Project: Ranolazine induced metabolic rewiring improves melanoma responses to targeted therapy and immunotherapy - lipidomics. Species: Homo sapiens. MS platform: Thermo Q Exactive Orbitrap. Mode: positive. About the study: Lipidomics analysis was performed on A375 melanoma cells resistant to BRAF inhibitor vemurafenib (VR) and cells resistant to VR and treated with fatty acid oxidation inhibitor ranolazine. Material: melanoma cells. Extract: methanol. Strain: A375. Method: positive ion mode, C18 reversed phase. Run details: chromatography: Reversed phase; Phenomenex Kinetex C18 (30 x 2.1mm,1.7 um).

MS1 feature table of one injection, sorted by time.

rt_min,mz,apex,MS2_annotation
0.21,137.0458,8.7e5,
0.21,192.0242,7.2e5,
0.21,241.0294,7.0e5,
0.21,374.0368,5.8e5,
0.21,352.0547,5.3e5,
0.23,164.9299,2.9e7,
0.23,220.9094,1.1e7,
0.23,222.8885,7.8e6,
0.23,222.9064,6.5e6,
0.23,280.8471,6.1e6,
0.23,142.9480,5.5e6,
0.23,420.8265,3.9e6,
0.23,282.8442,3.8e6,
0.23,278.8680,3.0e6,
0.23,418.8295,3.0e6,
0.23,280.8649,2.8e6,
0.23,396.7823,2.8e6,
0.23,224.8855,2.4e6,
0.23,478.7852,2.4e6,
0.23,454.7407,2.0e6,
0.23,137.0709,1.9e6,C7H9N2O+
0.23,394.7852,1.8e6,
0.23,398.7792,1.7e6,
0.23,338.8230,1.7e6,
0.23,214.0062,1.6e6,
0.23,536.7439,1.5e6,
0.23,480.7825,1.4e6,
0.23,336.8266,1.4e6,
0.23,203.0525,1.1e6,
0.23,224.9035,1.1e6,
0.23,340.8196,8.5e5,
0.23,282.8617,8.5e5,
0.23,205.0682,8.3e5,
0.23,422.7876,8.2e5,
0.23,217.1045,7.2e5,
0.23,414.7355,7.0e5,
0.23,291.0699,6.2e5,
0.23,472.6941,5.9e5,
0.23,356.7766,5.9e5,
0.23,261.1307,5.7e5,
